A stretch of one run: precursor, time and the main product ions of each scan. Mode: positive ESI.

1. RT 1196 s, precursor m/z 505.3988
mz=123.0004 int=59 | mz=241.2446 int=90 | mz=283.0835 int=62 | mz=291.1400 int=68 | mz=297.2835 int=86 | mz=315.1602 int=57 | mz=329.2834 int=61 | mz=347.3536 int=96 | mz=349.2339 int=55 | mz=361.1094 int=73 | mz=363.2187 int=59 | mz=383.4231 int=59 | mz=391.3953 int=65 | mz=405.2304 int=111 | mz=417.2968 int=140 | mz=420.1377 int=90 | mz=431.2695 int=57 | mz=443.2103 int=85 | mz=445.1915 int=358 | mz=447.1590 int=206 | mz=461.2383 int=80 | mz=469.3127 int=157 | mz=473.4763 int=53 | mz=486.8012 int=187 | mz=487.5192 int=999 | mz=488.5193 int=155 | mz=496.7755 int=917 | mz=497.4276 int=462

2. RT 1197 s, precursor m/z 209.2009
mz=97.0676 int=29 | mz=100.1144 int=99 | mz=109.0982 int=37 | mz=111.0865 int=31 | mz=113.0202 int=45 | mz=123.0335 int=26 | mz=124.0751 int=46 | mz=124.9328 int=31 | mz=135.1790 int=48 | mz=137.0255 int=41 | mz=139.1459 int=69 | mz=145.0638 int=35 | mz=148.9494 int=515 | mz=151.1023 int=108 | mz=152.1320 int=149 | mz=153.1249 int=117 | mz=163.0835 int=115 | mz=165.1026 int=38 | mz=166.1603 int=26 | mz=167.0745 int=426 | mz=173.0790 int=101 | mz=177.2040 int=53 | mz=181.0691 int=62 | mz=182.2160 int=286 | mz=189.9900 int=26 | mz=191.0750 int=999 | mz=192.2455 int=110

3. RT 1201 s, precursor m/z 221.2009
mz=97.0981 int=30 | mz=109.0634 int=25 | mz=113.0513 int=92 | mz=122.1245 int=35 | mz=125.0101 int=230 | mz=133.0888 int=75 | mz=135.1362 int=100 | mz=139.0209 int=22 | mz=144.1015 int=20 | mz=145.0938 int=30 | mz=147.0825 int=61 | mz=149.1525 int=44 | mz=151.1708 int=39 | mz=152.1806 int=114 | mz=157.1158 int=39 | mz=159.1088 int=68 | mz=161.1188 int=591 | mz=161.9984 int=225 | mz=165.1225 int=204 | mz=175.1323 int=904 | mz=176.1912 int=81 | mz=178.1795 int=102 | mz=179.1344 int=357 | mz=179.9913 int=164 | mz=184.9564 int=28 | mz=193.1592 int=386 | mz=203.1819 int=999 | mz=204.1234 int=299

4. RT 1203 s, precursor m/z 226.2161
mz=86.0580 int=426 | mz=111.0242 int=26 | mz=122.0012 int=106 | mz=123.0821 int=110 | mz=136.1407 int=24 | mz=141.1353 int=189 | mz=150.0701 int=182 | mz=154.0540 int=47 | mz=165.1348 int=69 | mz=166.0438 int=756 | mz=167.0835 int=999 | mz=168.1099 int=43 | mz=169.1560 int=55 | mz=170.0931 int=33 | mz=180.1426 int=54 | mz=184.1398 int=43 | mz=185.0387 int=55 | mz=191.1335 int=28 | mz=194.1489 int=54 | mz=208.0945 int=306 | mz=209.2209 int=127

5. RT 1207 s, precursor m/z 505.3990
mz=205.9962 int=49 | mz=281.0031 int=105 | mz=282.0403 int=101 | mz=283.0772 int=170 | mz=293.0268 int=48 | mz=299.1843 int=54 | mz=301.0241 int=84 | mz=343.0565 int=61 | mz=355.1230 int=64 | mz=393.2783 int=42 | mz=405.1731 int=65 | mz=417.1613 int=221 | mz=420.0524 int=124 | mz=421.0572 int=98 | mz=423.3027 int=56 | mz=428.3161 int=53 | mz=431.2227 int=42 | mz=445.2770 int=315 | mz=446.2509 int=69 | mz=447.2764 int=152 | mz=459.4930 int=58 | mz=463.2957 int=70 | mz=469.3991 int=127 | mz=470.2335 int=52 | mz=477.2460 int=49 | mz=487.2786 int=655 | mz=488.3408 int=130 | mz=497.0280 int=999

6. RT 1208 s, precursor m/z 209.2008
mz=69.0377 int=39 | mz=81.0832 int=22 | mz=100.1378 int=65 | mz=107.1164 int=29 | mz=109.0186 int=46 | mz=113.0512 int=54 | mz=121.0900 int=28 | mz=123.0676 int=46 | mz=124.1405 int=44 | mz=134.9487 int=76 | mz=138.0655 int=34 | mz=139.0491 int=90 | mz=149.0363 int=443 | mz=151.1290 int=56 | mz=152.1183 int=91 | mz=153.0751 int=139 | mz=163.1059 int=114 | mz=165.1268 int=26 | mz=167.1510 int=344 | mz=173.1956 int=58 | mz=177.1106 int=40 | mz=181.0098 int=82 | mz=182.1557 int=330 | mz=191.0595 int=999 | mz=192.0312 int=110

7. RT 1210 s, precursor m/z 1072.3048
mz=281.1059 int=499 | mz=325.2260 int=94 | mz=355.1584 int=500 | mz=415.1362 int=88 | mz=429.1572 int=413 | mz=445.2895 int=183 | mz=496.3157 int=113 | mz=577.1253 int=287 | mz=619.4320 int=141 | mz=725.3112 int=132 | mz=830.9745 int=97 | mz=841.5137 int=238 | mz=871.0439 int=135 | mz=871.9147 int=141 | mz=931.3410 int=104 | mz=951.7607 int=187 | mz=958.5970 int=160 | mz=983.8115 int=112 | mz=991.4308 int=95 | mz=1010.1254 int=128 | mz=1012.4326 int=144 | mz=1029.1876 int=116 | mz=1035.4277 int=356 | mz=1036.7303 int=541 | mz=1037.4226 int=999 | mz=1054.0797 int=236 | mz=1055.4601 int=198 | mz=1061.0961 int=120

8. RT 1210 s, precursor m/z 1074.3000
mz=282.1306 int=74 | mz=295.2259 int=111 | mz=341.1322 int=110 | mz=342.7758 int=112 | mz=355.2266 int=141 | mz=356.1496 int=130 | mz=357.1362 int=128 | mz=371.1940 int=138 | mz=372.4235 int=89 | mz=415.4644 int=96 | mz=429.1345 int=188 | mz=431.1325 int=283 | mz=503.1514 int=173 | mz=504.9192 int=171 | mz=521.1940 int=92 | mz=669.3323 int=65 | mz=702.7687 int=88 | mz=727.4478 int=72 | mz=776.5046 int=90 | mz=925.9518 int=137 | mz=944.1890 int=209 | mz=973.4307 int=187 | mz=989.3494 int=220 | mz=1004.8531 int=126 | mz=1029.6840 int=88 | mz=1037.7909 int=82 | mz=1039.2472 int=999 | mz=1052.7012 int=190

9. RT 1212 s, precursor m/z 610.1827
mz=147.0657 int=24 | mz=149.0449 int=156 | mz=167.0555 int=26 | mz=221.0844 int=291 | mz=225.0429 int=24 | mz=239.0950 int=114 | mz=266.9990 int=73 | mz=281.0511 int=175 | mz=285.0096 int=239 | mz=299.0617 int=165 | mz=344.9767 int=42 | mz=355.0699 int=999 | mz=400.9845 int=143 | mz=415.0366 int=110 | mz=418.9951 int=57 | mz=489.0552 int=25

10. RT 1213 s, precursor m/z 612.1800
mz=147.0657 int=46 | mz=149.0448 int=282 | mz=151.0414 int=57 | mz=221.0842 int=388 | mz=222.0845 int=102 | mz=223.0807 int=156 | mz=239.0948 int=138 | mz=241.0914 int=67 | mz=266.9983 int=89 | mz=268.9956 int=75 | mz=281.0509 int=163 | mz=282.0512 int=70 | mz=283.0482 int=131 | mz=285.0095 int=305 | mz=286.0094 int=122 | mz=287.0065 int=231 | mz=299.0617 int=155 | mz=300.0620 int=71 | mz=301.0587 int=137 | mz=346.9734 int=53 | mz=355.0699 int=599 | mz=356.0704 int=353 | mz=357.0674 int=999 | mz=400.9835 int=64 | mz=401.9854 int=57 | mz=402.9820 int=203 | mz=417.0348 int=135 | mz=420.9933 int=75

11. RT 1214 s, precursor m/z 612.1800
mz=221.1034 int=41 | mz=223.0941 int=29 | mz=281.1211 int=41 | mz=282.0954 int=20 | mz=283.0767 int=38 | mz=355.1115 int=580 | mz=356.1220 int=384 | mz=357.1038 int=999 | mz=371.2467 int=28 | mz=372.2629 int=20 | mz=373.1281 int=53 | mz=417.0938 int=27 | mz=579.2000 int=75 | mz=595.1028 int=40

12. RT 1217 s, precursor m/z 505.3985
mz=92.0078 int=560 | mz=101.1247 int=559 | mz=105.1280 int=598 | mz=109.0996 int=632 | mz=133.0852 int=999 | mz=214.7544 int=605 | mz=231.7639 int=505 | mz=271.8918 int=554 | mz=385.1757 int=640 | mz=503.7831 int=649

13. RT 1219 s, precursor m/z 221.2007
mz=104.9335 int=39 | mz=109.1276 int=77 | mz=111.0786 int=68 | mz=113.0568 int=70 | mz=125.0183 int=37 | mz=136.0494 int=57 | mz=147.0177 int=139 | mz=150.1454 int=21 | mz=161.0488 int=340 | mz=161.8867 int=42 | mz=163.0820 int=117 | mz=164.1360 int=168 | mz=165.2097 int=62 | mz=173.1494 int=47 | mz=179.1083 int=125 | mz=180.0082 int=46 | mz=189.1884 int=55 | mz=193.1839 int=176 | mz=193.9434 int=22 | mz=203.1044 int=999 | mz=204.2516 int=94 | mz=205.0624 int=31

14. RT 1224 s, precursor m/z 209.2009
mz=100.0998 int=72 | mz=109.1373 int=49 | mz=113.0688 int=55 | mz=121.0136 int=22 | mz=124.1102 int=65 | mz=125.1230 int=36 | mz=135.0442 int=94 | mz=136.9231 int=28 | mz=139.1100 int=79 | mz=149.0385 int=461 | mz=152.1270 int=192 | mz=153.0674 int=119 | mz=166.2169 int=59 | mz=167.1154 int=345 | mz=181.1630 int=73 | mz=182.1857 int=319 | mz=191.1100 int=999

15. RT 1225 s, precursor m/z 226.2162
mz=100.0172 int=439 | mz=122.0608 int=63 | mz=123.1094 int=63 | mz=124.0213 int=22 | mz=126.0683 int=34 | mz=127.0182 int=34 | mz=128.1266 int=49 | mz=136.1483 int=91 | mz=137.9683 int=34 | mz=140.9605 int=226 | mz=142.0366 int=24 | mz=150.1742 int=163 | mz=152.0911 int=21 | mz=155.1266 int=91 | mz=157.9198 int=20 | mz=166.0992 int=696 | mz=167.0913 int=999 | mz=168.1088 int=25 | mz=169.0580 int=48 | mz=184.0586 int=108 | mz=208.1559 int=350 | mz=209.0309 int=77

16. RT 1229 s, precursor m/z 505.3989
mz=209.2054 int=45 | mz=261.1945 int=56 | mz=277.1906 int=54 | mz=283.2625 int=66 | mz=329.2566 int=54 | mz=345.1872 int=65 | mz=347.1863 int=65 | mz=355.0799 int=38 | mz=370.8199 int=43 | mz=384.3035 int=45 | mz=385.2830 int=55 | mz=417.2726 int=44 | mz=420.1764 int=66 | mz=429.2496 int=63 | mz=431.3949 int=47 | mz=445.3666 int=196 | mz=446.1262 int=41 | mz=447.3094 int=203 | mz=449.4816 int=51 | mz=459.3385 int=80 | mz=461.2690 int=54 | mz=463.0904 int=54 | mz=469.3609 int=104 | mz=470.2712 int=147 | mz=473.3498 int=60 | mz=487.2953 int=684 | mz=488.3251 int=218 | mz=497.0048 int=999

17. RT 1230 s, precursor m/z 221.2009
mz=81.0504 int=24 | mz=111.0498 int=20 | mz=113.1468 int=71 | mz=118.9353 int=30 | mz=122.1044 int=21 | mz=127.0591 int=32 | mz=133.0827 int=37 | mz=136.1733 int=40 | mz=136.9464 int=31 | mz=143.1029 int=57 | mz=147.1308 int=55 | mz=149.1132 int=82 | mz=150.1049 int=41 | mz=150.9509 int=66 | mz=161.1281 int=183 | mz=162.0530 int=90 | mz=163.1609 int=138 | mz=164.0412 int=77 | mz=165.0467 int=84 | mz=175.1548 int=177 | mz=177.1972 int=29 | mz=179.1516 int=189 | mz=180.0271 int=36 | mz=185.1921 int=22 | mz=193.1885 int=183 | mz=203.1458 int=999 | mz=204.1418 int=43 | mz=206.2132 int=23

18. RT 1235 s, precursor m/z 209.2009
mz=109.0771 int=37 | mz=113.0600 int=54 | mz=121.0195 int=50 | mz=123.0330 int=49 | mz=124.0548 int=22 | mz=131.1469 int=22 | mz=133.0746 int=43 | mz=135.1813 int=27 | mz=139.1159 int=127 | mz=148.9393 int=534 | mz=151.0294 int=78 | mz=152.1144 int=188 | mz=153.0397 int=59 | mz=163.0938 int=46 | mz=165.0882 int=43 | mz=167.0888 int=385 | mz=173.0865 int=28 | mz=177.1238 int=28 | mz=181.0579 int=103 | mz=182.1620 int=305 | mz=190.1708 int=48 | mz=191.0784 int=999 | mz=192.0983 int=190

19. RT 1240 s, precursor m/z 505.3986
mz=255.2298 int=45 | mz=259.2715 int=48 | mz=267.3019 int=57 | mz=329.2242 int=117 | mz=358.1365 int=54 | mz=375.3173 int=96 | mz=403.4394 int=62 | mz=405.3934 int=60 | mz=406.3845 int=50 | mz=411.3785 int=57 | mz=417.3556 int=77 | mz=419.9750 int=85 | mz=421.0806 int=84 | mz=431.2681 int=41 | mz=443.5301 int=73 | mz=445.2986 int=176 | mz=447.2284 int=235 | mz=449.4749 int=53 | mz=459.3551 int=76 | mz=460.4402 int=47 | mz=461.4802 int=71 | mz=462.2430 int=65 | mz=470.3385 int=72 | mz=477.7762 int=43 | mz=487.3382 int=769 | mz=488.3687 int=149 | mz=496.9873 int=999 | mz=497.8672 int=45

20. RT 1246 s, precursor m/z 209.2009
mz=95.1167 int=35 | mz=100.1189 int=56 | mz=110.1438 int=22 | mz=111.0779 int=29 | mz=113.0277 int=29 | mz=123.0817 int=39 | mz=127.0621 int=38 | mz=133.0735 int=22 | mz=135.0983 int=43 | mz=139.0333 int=163 | mz=147.0780 int=90 | mz=149.0273 int=607 | mz=149.9193 int=30 | mz=152.0809 int=234 | mz=153.1601 int=64 | mz=163.1038 int=205 | mz=165.1344 int=63 | mz=166.9959 int=401 | mz=173.0905 int=58 | mz=177.0667 int=86 | mz=179.1312 int=23 | mz=181.1335 int=112 | mz=182.2121 int=457 | mz=191.0473 int=999

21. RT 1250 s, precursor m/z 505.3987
mz=122.9376 int=42 | mz=235.2622 int=54 | mz=267.1805 int=62 | mz=309.2945 int=80 | mz=311.0971 int=41 | mz=317.3866 int=48 | mz=371.1286 int=50 | mz=375.2189 int=63 | mz=385.1882 int=42 | mz=387.2712 int=58 | mz=391.3493 int=44 | mz=405.1578 int=80 | mz=411.3963 int=53 | mz=417.2568 int=110 | mz=419.9941 int=65 | mz=421.1858 int=85 | mz=429.2958 int=80 | mz=431.2080 int=67 | mz=445.1875 int=213 | mz=446.1490 int=58 | mz=447.3408 int=195 | mz=449.4282 int=77 | mz=460.9613 int=78 | mz=469.3080 int=111 | mz=470.2081 int=117 | mz=487.3151 int=868 | mz=488.3740 int=325 | mz=497.0169 int=999

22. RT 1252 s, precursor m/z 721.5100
mz=267.2068 int=270 | mz=283.2752 int=282 | mz=373.2506 int=310 | mz=395.2568 int=218 | mz=463.3406 int=544 | mz=464.3796 int=805 | mz=465.4359 int=494 | mz=539.4354 int=221 | mz=573.4059 int=312 | mz=574.6976 int=899 | mz=575.7301 int=318 | mz=588.7836 int=321 | mz=591.4568 int=389 | mz=621.6995 int=283 | mz=633.3321 int=232 | mz=636.1708 int=428 | mz=637.1133 int=265 | mz=645.5888 int=227 | mz=660.6827 int=221 | mz=661.4313 int=652 | mz=663.5572 int=627 | mz=671.3624 int=321 | mz=677.4167 int=377 | mz=685.4990 int=516 | mz=686.5175 int=260 | mz=703.4688 int=999 | mz=704.6044 int=226 | mz=712.6427 int=273

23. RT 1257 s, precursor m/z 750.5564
mz=231.2216 int=132 | mz=327.0867 int=98 | mz=361.2926 int=204 | mz=387.3300 int=127 | mz=502.8806 int=97 | mz=506.2932 int=128 | mz=521.3154 int=200 | mz=524.3558 int=98 | mz=601.4336 int=111 | mz=647.9128 int=93 | mz=649.2567 int=102 | mz=651.4615 int=106 | mz=663.5362 int=999 | mz=665.6127 int=446 | mz=671.7775 int=133 | mz=674.6274 int=151 | mz=689.7486 int=219 | mz=690.5358 int=222 | mz=691.4541 int=101 | mz=692.4524 int=230 | mz=693.5782 int=115 | mz=707.3391 int=108 | mz=713.7046 int=149 | mz=715.6934 int=132 | mz=731.8218 int=172 | mz=732.7201 int=347 | mz=733.6448 int=507 | mz=742.5707 int=162

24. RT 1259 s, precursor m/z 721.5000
mz=283.3121 int=286 | mz=284.3448 int=263 | mz=329.2086 int=143 | mz=401.2333 int=137 | mz=423.3376 int=154 | mz=433.3701 int=217 | mz=464.3713 int=153 | mz=465.3652 int=159 | mz=479.2114 int=295 | mz=545.1418 int=167 | mz=571.3550 int=177 | mz=574.5121 int=223 | mz=575.4752 int=368 | mz=591.3789 int=356 | mz=595.4368 int=136 | mz=621.1141 int=150 | mz=633.4469 int=278 | mz=636.3660 int=215 | mz=639.3466 int=141 | mz=659.4768 int=145 | mz=661.4520 int=677 | mz=662.6167 int=173 | mz=663.5538 int=578 | mz=677.0869 int=351 | mz=684.6307 int=161 | mz=685.4683 int=262 | mz=703.4446 int=999 | mz=712.8903 int=143

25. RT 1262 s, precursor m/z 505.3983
mz=267.1653 int=46 | mz=283.2162 int=63 | mz=299.1516 int=48 | mz=321.3035 int=47 | mz=329.2977 int=59 | mz=345.1738 int=50 | mz=370.9164 int=52 | mz=375.2417 int=53 | mz=417.1905 int=115 | mz=418.9256 int=61 | mz=420.1270 int=71 | mz=421.0121 int=63 | mz=429.2797 int=70 | mz=431.2301 int=54 | mz=443.3291 int=84 | mz=445.2929 int=344 | mz=446.3279 int=124 | mz=447.3833 int=215 | mz=459.5288 int=42 | mz=461.1005 int=56 | mz=469.3135 int=227 | mz=470.2045 int=59 | mz=473.3917 int=57 | mz=486.7232 int=65 | mz=487.3848 int=602 | mz=488.4246 int=209 | mz=496.8485 int=999 | mz=497.4846 int=308

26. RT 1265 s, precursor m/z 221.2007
mz=108.9702 int=52 | mz=111.0797 int=42 | mz=121.0142 int=91 | mz=122.1108 int=26 | mz=122.9573 int=66 | mz=124.0885 int=37 | mz=133.1139 int=92 | mz=135.0679 int=81 | mz=136.1796 int=60 | mz=149.0730 int=56 | mz=157.1912 int=41 | mz=157.9576 int=35 | mz=161.0177 int=352 | mz=161.8438 int=53 | mz=163.1314 int=145 | mz=164.1478 int=88 | mz=165.0665 int=123 | mz=175.1196 int=129 | mz=175.8597 int=82 | mz=177.0378 int=215 | mz=179.1079 int=304 | mz=180.1191 int=61 | mz=185.0437 int=119 | mz=189.1581 int=21 | mz=193.1547 int=305 | mz=195.0699 int=26 | mz=203.0828 int=999 | mz=204.0764 int=169

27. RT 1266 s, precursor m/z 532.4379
mz=273.1017 int=66 | mz=274.2321 int=61 | mz=291.1830 int=31 | mz=292.2643 int=34 | mz=311.3241 int=20 | mz=332.2544 int=23 | mz=345.2531 int=121 | mz=346.2699 int=156 | mz=350.3777 int=21 | mz=371.3374 int=37 | mz=447.2956 int=37 | mz=455.3689 int=27 | mz=472.3000 int=47 | mz=473.3153 int=44 | mz=475.2741 int=21 | mz=497.4136 int=52 | mz=513.7479 int=57 | mz=514.6146 int=260 | mz=515.4554 int=999 | mz=523.8229 int=21

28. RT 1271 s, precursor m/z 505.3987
mz=243.1943 int=53 | mz=329.3437 int=102 | mz=353.0298 int=53 | mz=358.3482 int=59 | mz=363.2254 int=52 | mz=375.2894 int=76 | mz=399.3475 int=101 | mz=403.3945 int=63 | mz=405.1189 int=81 | mz=407.4270 int=51 | mz=417.2691 int=88 | mz=420.1343 int=88 | mz=421.1785 int=69 | mz=428.2105 int=152 | mz=443.4612 int=117 | mz=444.2439 int=70 | mz=445.3822 int=176 | mz=446.5299 int=73 | mz=447.4586 int=174 | mz=448.2212 int=52 | mz=459.5126 int=90 | mz=460.8308 int=60 | mz=463.3185 int=64 | mz=469.5078 int=181 | mz=470.3731 int=119 | mz=487.3981 int=862 | mz=488.4129 int=281 | mz=496.9406 int=999

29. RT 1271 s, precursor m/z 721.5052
mz=157.8307 int=60 | mz=163.7992 int=59 | mz=166.2009 int=61 | mz=184.0733 int=999 | mz=185.0775 int=112 | mz=195.9723 int=67 | mz=234.2797 int=59 | mz=251.1249 int=66 | mz=356.1293 int=73 | mz=357.1465 int=104 | mz=367.1443 int=66 | mz=407.2280 int=58 | mz=444.5374 int=65 | mz=456.5325 int=82 | mz=464.3087 int=71 | mz=553.4725 int=67 | mz=629.7180 int=62 | mz=635.1776 int=64 | mz=659.4885 int=69 | mz=694.7598 int=65

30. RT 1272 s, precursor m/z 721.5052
mz=184.0722 int=139 | mz=348.8761 int=39 | mz=351.0543 int=32 | mz=387.1854 int=40 | mz=463.6840 int=43 | mz=464.3690 int=47 | mz=477.2132 int=48 | mz=479.3646 int=52 | mz=492.4352 int=26 | mz=535.3288 int=65 | mz=547.3110 int=27 | mz=574.7050 int=73 | mz=575.6000 int=48 | mz=591.3701 int=71 | mz=601.6663 int=48 | mz=607.2375 int=26 | mz=633.5262 int=26 | mz=636.4901 int=38 | mz=639.1732 int=26 | mz=660.5516 int=41 | mz=661.4278 int=160 | mz=662.6573 int=37 | mz=663.4872 int=101 | mz=677.3802 int=46 | mz=702.6561 int=66 | mz=703.5860 int=199 | mz=704.4748 int=110 | mz=721.5109 int=999

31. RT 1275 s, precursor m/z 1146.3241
mz=252.0430 int=196 | mz=281.0554 int=75 | mz=282.0803 int=120 | mz=327.1848 int=56 | mz=341.1528 int=177 | mz=355.0863 int=440 | mz=416.2749 int=61 | mz=429.0027 int=276 | mz=430.1402 int=192 | mz=504.2244 int=114 | mz=633.4360 int=105 | mz=676.3047 int=58 | mz=739.4246 int=112 | mz=775.3658 int=66 | mz=786.8399 int=68 | mz=799.5446 int=63 | mz=821.3427 int=117 | mz=873.0762 int=126 | mz=887.9015 int=61 | mz=913.5662 int=77 | mz=995.4911 int=124 | mz=1015.0455 int=87 | mz=1061.1501 int=74 | mz=1061.9728 int=88 | mz=1110.3628 int=63 | mz=1111.0211 int=131 | mz=1112.3829 int=999 | mz=1129.1210 int=88

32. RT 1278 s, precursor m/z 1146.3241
mz=267.3325 int=72 | mz=269.1733 int=106 | mz=280.9940 int=226 | mz=285.0358 int=103 | mz=299.3502 int=133 | mz=341.0415 int=166 | mz=355.1882 int=999 | mz=371.1885 int=262 | mz=429.0841 int=699 | mz=430.1072 int=101 | mz=445.1768 int=157 | mz=519.3284 int=159 | mz=577.3174 int=85 | mz=610.7944 int=147 | mz=655.2643 int=68 | mz=808.7864 int=79 | mz=860.0261 int=61 | mz=889.2277 int=88 | mz=922.0092 int=151 | mz=991.0792 int=65 | mz=1061.5709 int=93 | mz=1072.4509 int=72 | mz=1078.4548 int=63 | mz=1089.3654 int=64 | mz=1110.4163 int=477 | mz=1111.3724 int=595 | mz=1129.4020 int=159 | mz=1138.0283 int=64

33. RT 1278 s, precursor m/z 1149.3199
mz=268.1789 int=25 | mz=325.0889 int=188 | mz=327.1378 int=34 | mz=341.1922 int=224 | mz=355.1285 int=182 | mz=356.2308 int=196 | mz=357.1851 int=210 | mz=358.1455 int=105 | mz=372.2355 int=25 | mz=396.4074 int=150 | mz=429.1918 int=111 | mz=431.0615 int=75 | mz=432.5158 int=62 | mz=447.2393 int=182 | mz=504.0437 int=275 | mz=505.1867 int=104 | mz=506.1413 int=92 | mz=519.3738 int=27 | mz=521.3644 int=85 | mz=578.1923 int=66 | mz=587.5685 int=43 | mz=665.4620 int=68 | mz=849.0695 int=116 | mz=1104.8901 int=61 | mz=1111.5725 int=25 | mz=1114.3524 int=999 | mz=1132.1410 int=112

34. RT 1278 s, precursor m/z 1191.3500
mz=505.2610 int=130 | mz=524.3331 int=233 | mz=538.4903 int=161 | mz=767.5153 int=53 | mz=793.9219 int=205 | mz=807.4255 int=87 | mz=825.5244 int=77 | mz=838.0161 int=220 | mz=845.3552 int=172 | mz=1021.7638 int=121 | mz=1041.8611 int=74 | mz=1045.3905 int=68 | mz=1056.3970 int=58 | mz=1073.2853 int=98 | mz=1085.5854 int=60 | mz=1101.3828 int=185 | mz=1106.4092 int=999 | mz=1109.3778 int=140 | mz=1119.3706 int=94 | mz=1131.0347 int=149 | mz=1147.4574 int=52 | mz=1149.0325 int=317 | mz=1150.0350 int=378 | mz=1157.9500 int=83 | mz=1160.9615 int=617 | mz=1173.8674 int=170 | mz=1182.7709 int=359

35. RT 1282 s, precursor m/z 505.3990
mz=193.1772 int=49 | mz=280.9964 int=104 | mz=282.0841 int=53 | mz=283.0619 int=99 | mz=311.2324 int=66 | mz=329.2039 int=62 | mz=343.2056 int=51 | mz=361.1326 int=47 | mz=373.3369 int=75 | mz=375.1674 int=63 | mz=409.2855 int=52 | mz=417.0667 int=155 | mz=420.1123 int=104 | mz=420.9552 int=53 | mz=428.3240 int=45 | mz=443.3908 int=66 | mz=445.2163 int=242 | mz=446.2692 int=89 | mz=447.1637 int=96 | mz=448.3317 int=50 | mz=459.4039 int=67 | mz=461.5020 int=98 | mz=469.3090 int=112 | mz=470.3007 int=94 | mz=475.0433 int=103 | mz=487.3252 int=551 | mz=488.2571 int=218 | mz=497.0202 int=999

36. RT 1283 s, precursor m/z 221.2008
mz=111.0429 int=79 | mz=122.9781 int=54 | mz=125.0944 int=96 | mz=127.0626 int=37 | mz=133.1172 int=74 | mz=136.1199 int=25 | mz=137.0655 int=72 | mz=147.1295 int=64 | mz=150.0364 int=84 | mz=161.0363 int=289 | mz=161.9356 int=46 | mz=162.9810 int=181 | mz=165.1849 int=97 | mz=175.1729 int=306 | mz=177.1994 int=89 | mz=179.2036 int=160 | mz=180.1959 int=32 | mz=185.1536 int=67 | mz=189.1566 int=25 | mz=191.0853 int=49 | mz=193.2481 int=110 | mz=198.0090 int=22 | mz=203.1465 int=999 | mz=204.0442 int=94

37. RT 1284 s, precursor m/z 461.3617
mz=85.0440 int=394 | mz=97.0915 int=31 | mz=99.0551 int=433 | mz=113.0788 int=85 | mz=140.9944 int=799 | mz=148.9299 int=147 | mz=155.0277 int=636 | mz=167.0198 int=21 | mz=255.1103 int=29 | mz=289.0486 int=999 | mz=303.0708 int=756 | mz=307.1137 int=416 | mz=321.1328 int=368 | mz=401.1760 int=37 | mz=403.2034 int=30 | mz=443.2649 int=107 | mz=444.1815 int=40 | mz=452.7652 int=51

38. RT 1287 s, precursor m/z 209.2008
mz=100.1179 int=158 | mz=113.1455 int=28 | mz=121.0897 int=44 | mz=124.1516 int=90 | mz=125.0982 int=25 | mz=135.1477 int=44 | mz=137.0967 int=28 | mz=139.1659 int=133 | mz=148.9620 int=513 | mz=151.1253 int=113 | mz=152.1694 int=146 | mz=153.1575 int=147 | mz=163.1396 int=102 | mz=167.0769 int=360 | mz=177.1635 int=47 | mz=181.0421 int=94 | mz=191.0983 int=999

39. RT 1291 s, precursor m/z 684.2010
mz=147.0657 int=59 | mz=149.0449 int=355 | mz=167.0554 int=56 | mz=207.0323 int=72 | mz=221.0844 int=488 | mz=223.0637 int=79 | mz=225.0430 int=345 | mz=239.0950 int=197 | mz=266.9987 int=73 | mz=281.0511 int=186 | mz=285.0096 int=223 | mz=295.1029 int=35 | mz=299.0617 int=171 | mz=324.9864 int=35 | mz=341.0177 int=999 | mz=342.9970 int=20 | mz=355.0701 int=779 | mz=359.0284 int=973 | mz=400.9845 int=177 | mz=415.0369 int=37 | mz=418.9950 int=73 | mz=429.0883 int=476 | mz=475.0030 int=90 | mz=489.0556 int=32

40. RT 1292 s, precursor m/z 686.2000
mz=147.0654 int=120 | mz=149.0448 int=620 | mz=151.0415 int=127 | mz=221.0843 int=725 | mz=222.0849 int=188 | mz=223.0791 int=221 | mz=225.0432 int=485 | mz=227.0390 int=170 | mz=239.0948 int=284 | mz=281.0508 int=215 | mz=285.0095 int=275 | mz=287.0064 int=163 | mz=299.0620 int=215 | mz=301.0593 int=161 | mz=341.0174 int=942 | mz=342.0176 int=552 | mz=343.0152 int=999 | mz=355.0699 int=679 | mz=356.0702 int=427 | mz=357.0673 int=750 | mz=359.0283 int=908 | mz=360.0288 int=583 | mz=361.0257 int=971 | mz=402.9827 int=207 | mz=429.0879 int=271 | mz=430.0902 int=220 | mz=431.0865 int=592 | mz=477.0008 int=137

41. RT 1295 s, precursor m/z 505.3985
mz=123.0510 int=84 | mz=235.1652 int=47 | mz=293.0725 int=62 | mz=329.2036 int=102 | mz=334.9632 int=53 | mz=355.2983 int=68 | mz=375.3551 int=53 | mz=387.2275 int=67 | mz=391.2727 int=67 | mz=403.1954 int=59 | mz=417.3195 int=116 | mz=421.1634 int=54 | mz=431.2678 int=59 | mz=443.2550 int=50 | mz=445.2083 int=254 | mz=446.3398 int=94 | mz=447.3589 int=170 | mz=459.4490 int=56 | mz=461.1715 int=109 | mz=463.3805 int=125 | mz=468.9622 int=70 | mz=469.9605 int=152 | mz=487.3026 int=999 | mz=488.3260 int=274 | mz=496.8186 int=965 | mz=497.4372 int=363 | mz=499.1013 int=49 | mz=503.8708 int=64

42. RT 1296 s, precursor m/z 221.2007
mz=95.0589 int=38 | mz=109.0625 int=46 | mz=111.0994 int=33 | mz=113.1069 int=91 | mz=123.0997 int=107 | mz=124.0183 int=34 | mz=125.0762 int=24 | mz=137.1060 int=36 | mz=143.0582 int=29 | mz=146.9053 int=104 | mz=150.0085 int=41 | mz=159.1710 int=36 | mz=160.9993 int=461 | mz=162.0313 int=110 | mz=163.1243 int=202 | mz=164.1798 int=23 | mz=175.1017 int=316 | mz=177.1362 int=145 | mz=179.0887 int=191 | mz=180.0129 int=96 | mz=193.0345 int=186 | mz=203.0757 int=999 | mz=204.1170 int=173 | mz=209.0525 int=22

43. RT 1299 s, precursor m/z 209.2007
mz=95.0411 int=20 | mz=113.0742 int=32 | mz=121.1443 int=35 | mz=122.9604 int=45 | mz=124.0587 int=101 | mz=135.1584 int=52 | mz=139.1485 int=130 | mz=149.0466 int=619 | mz=151.0645 int=108 | mz=152.1783 int=204 | mz=153.0884 int=78 | mz=163.1265 int=89 | mz=167.1085 int=479 | mz=177.0742 int=43 | mz=181.0842 int=89 | mz=182.1344 int=415 | mz=191.0480 int=999 | mz=192.1855 int=83

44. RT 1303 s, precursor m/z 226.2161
mz=98.1186 int=23 | mz=100.0689 int=470 | mz=122.1525 int=92 | mz=123.1539 int=102 | mz=124.0733 int=39 | mz=127.0674 int=61 | mz=136.1376 int=76 | mz=141.1217 int=370 | mz=143.0992 int=70 | mz=150.0445 int=206 | mz=150.8092 int=39 | mz=166.0795 int=947 | mz=167.1696 int=999 | mz=168.1930 int=69 | mz=180.1902 int=76 | mz=184.1824 int=55 | mz=190.1824 int=27 | mz=193.1360 int=57 | mz=208.2342 int=386

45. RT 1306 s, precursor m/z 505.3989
mz=283.0625 int=52 | mz=315.1498 int=54 | mz=345.1059 int=47 | mz=359.1800 int=52 | mz=387.1402 int=41 | mz=401.2321 int=47 | mz=403.2187 int=57 | mz=405.2188 int=87 | mz=411.1396 int=82 | mz=417.3437 int=134 | mz=420.1120 int=47 | mz=428.2264 int=56 | mz=429.1795 int=94 | mz=445.0682 int=218 | mz=447.2207 int=173 | mz=448.3962 int=54 | mz=459.4398 int=48 | mz=460.3874 int=49 | mz=461.3051 int=65 | mz=462.1450 int=42 | mz=463.3147 int=72 | mz=469.3181 int=115 | mz=477.3416 int=44 | mz=486.7237 int=47 | mz=487.4644 int=521 | mz=488.3878 int=272 | mz=496.8293 int=999 | mz=497.4734 int=431

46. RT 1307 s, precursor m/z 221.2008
mz=109.1375 int=27 | mz=113.1502 int=41 | mz=121.1170 int=97 | mz=123.1442 int=39 | mz=126.9930 int=24 | mz=133.0984 int=34 | mz=136.1735 int=60 | mz=139.0269 int=28 | mz=147.0663 int=20 | mz=150.0344 int=28 | mz=151.1947 int=74 | mz=159.1766 int=26 | mz=161.0771 int=312 | mz=163.1242 int=89 | mz=164.1414 int=91 | mz=164.9993 int=77 | mz=175.2202 int=151 | mz=177.2092 int=21 | mz=179.1560 int=258 | mz=180.0856 int=29 | mz=193.1402 int=130 | mz=193.8283 int=48 | mz=203.2342 int=999

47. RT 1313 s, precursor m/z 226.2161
mz=86.0564 int=473 | mz=98.0906 int=24 | mz=114.1466 int=34 | mz=122.0678 int=42 | mz=123.0797 int=68 | mz=126.0477 int=22 | mz=129.0886 int=23 | mz=135.9550 int=35 | mz=136.9815 int=31 | mz=138.1247 int=48 | mz=140.0222 int=23 | mz=141.1095 int=290 | mz=150.0775 int=123 | mz=152.1949 int=26 | mz=155.1873 int=60 | mz=166.0417 int=919 | mz=167.1060 int=999 | mz=168.1666 int=87 | mz=169.2090 int=59 | mz=176.0947 int=26 | mz=180.2191 int=62 | mz=184.1200 int=72 | mz=184.9862 int=32 | mz=190.2145 int=30 | mz=193.2209 int=33 | mz=198.1247 int=46 | mz=208.1669 int=350 | mz=209.2210 int=118

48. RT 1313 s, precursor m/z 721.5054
mz=116.8679 int=825 | mz=138.9892 int=738 | mz=158.0596 int=793 | mz=178.0574 int=780 | mz=193.0859 int=815 | mz=253.1368 int=881 | mz=311.1594 int=769 | mz=371.1741 int=812 | mz=448.8278 int=747 | mz=465.1581 int=647 | mz=513.7055 int=931 | mz=538.7184 int=778 | mz=620.3909 int=999

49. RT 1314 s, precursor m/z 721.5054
mz=239.2501 int=155 | mz=269.2286 int=138 | mz=283.2485 int=142 | mz=357.1911 int=182 | mz=373.2087 int=164 | mz=449.3920 int=147 | mz=464.3926 int=140 | mz=465.4104 int=414 | mz=479.2167 int=151 | mz=492.4568 int=147 | mz=495.3123 int=209 | mz=497.2921 int=165 | mz=507.3757 int=149 | mz=551.4513 int=223 | mz=574.6264 int=433 | mz=575.5977 int=295 | mz=591.4384 int=251 | mz=636.4156 int=470 | mz=637.1386 int=225 | mz=647.4695 int=223 | mz=661.3733 int=760 | mz=662.4886 int=236 | mz=663.3914 int=280 | mz=685.6602 int=276 | mz=702.9594 int=327 | mz=703.5979 int=999 | mz=704.6183 int=474 | mz=713.3491 int=173

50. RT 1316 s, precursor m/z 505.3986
mz=151.1129 int=110 | mz=237.2505 int=56 | mz=301.1973 int=56 | mz=319.2361 int=73 | mz=320.1552 int=95 | mz=325.3553 int=57 | mz=329.3416 int=69 | mz=343.1633 int=63 | mz=375.1267 int=94 | mz=389.2725 int=58 | mz=391.2234 int=66 | mz=413.2403 int=73 | mz=415.3259 int=73 | mz=417.3626 int=131 | mz=420.2071 int=80 | mz=431.3719 int=130 | mz=445.3431 int=325 | mz=446.3318 int=64 | mz=447.2057 int=175 | mz=459.5627 int=126 | mz=461.4141 int=87 | mz=462.3087 int=61 | mz=463.2954 int=77 | mz=470.3115 int=61 | mz=487.4265 int=949 | mz=488.3333 int=312 | mz=496.8761 int=999 | mz=497.5029 int=373

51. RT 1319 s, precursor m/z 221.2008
mz=109.0605 int=145 | mz=113.0899 int=105 | mz=119.0343 int=49 | mz=121.1461 int=26 | mz=125.0983 int=31 | mz=136.0958 int=85 | mz=139.1267 int=25 | mz=149.1530 int=107 | mz=151.1336 int=116 | mz=155.1756 int=21 | mz=159.0743 int=77 | mz=161.1207 int=351 | mz=163.2059 int=203 | mz=164.1368 int=84 | mz=165.1117 int=49 | mz=175.1298 int=279 | mz=177.1125 int=113 | mz=179.1027 int=119 | mz=180.0224 int=93 | mz=185.0219 int=48 | mz=189.0841 int=47 | mz=193.1326 int=90 | mz=203.2040 int=999 | mz=204.2027 int=206 | mz=209.0919 int=27

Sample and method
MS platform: LTQ Velos ETD
Sample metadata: method: LC-MS/MS lipidomics, positive mode; run type: blank
Title: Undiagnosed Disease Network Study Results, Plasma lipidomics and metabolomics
